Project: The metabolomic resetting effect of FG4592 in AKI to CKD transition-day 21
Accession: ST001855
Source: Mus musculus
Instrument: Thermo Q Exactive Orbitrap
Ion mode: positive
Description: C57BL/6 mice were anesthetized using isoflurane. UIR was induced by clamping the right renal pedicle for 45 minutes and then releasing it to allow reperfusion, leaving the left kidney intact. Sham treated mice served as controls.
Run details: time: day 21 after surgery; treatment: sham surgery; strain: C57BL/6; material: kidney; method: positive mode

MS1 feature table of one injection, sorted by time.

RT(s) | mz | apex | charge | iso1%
812 | 173.1 | 2.1e5 | - | -
814 | 135.1 | 3.4e6 | 1 | 10
814 | 132.1 | 2.1e6 | - | -
814 | 379.8 | 2.0e6 | 1 | 42
814 | 401.2 | 1.9e6 | - | -
814 | 398.4 | 1.6e6 | - | -
814 | 84.0 | 1.4e6 | - | -
814 | 231.0 | 8.8e5 | - | -
814 | 236.1 | 8.6e5 | - | -
814 | 257.2 | 7.3e5 | - | -
814 | 130.1 | 6.5e5 | - | -
814 | 328.4 | 5.9e5 | - | -
814 | 165.1 | 5.6e5 | - | -
814 | 114.1 | 5.6e5 | - | -
814 | 277.1 | 4.9e5 | - | -
814 | 801.7 | 4.9e5 | 1 | 71
814 | 716.5 | 4.7e5 | - | -
814 | 520.3 | 4.5e5 | - | -
814 | 92.7 | 4.3e5 | - | -
814 | 233.0 | 4.2e5 | - | -
814 | 244.2 | 3.3e5 | - | -
814 | 109.2 | 2.7e5 | - | -
814 | 392.8 | 2.6e5 | - | -
814 | 289.3 | 2.5e5 | - | -
814 | 154.1 | 2.5e5 | - | -
814 | 392.3 | 2.2e5 | - | -
815 | 256.6 | 3.1e6 | 1 | 17
815 | 785.6 | 2.3e6 | - | -
815 | 235.1 | 2.1e6 | - | -
815 | 256.1 | 2.0e6 | - | -
815 | 102.1 | 1.9e6 | - | -
815 | 234.1 | 1.8e6 | - | -
815 | 816.7 | 1.7e6 | 1 | 45
815 | 359.2 | 1.7e6 | - | -
815 | 787.7 | 1.7e6 | 1 | 53
815 | 467.2 | 1.6e6 | 1 | 31
815 | 299.1 | 1.2e6 | - | -
815 | 265.3 | 1.0e6 | - | -
815 | 359.7 | 8.7e5 | - | -
815 | 787.6 | 7.5e5 | - | -
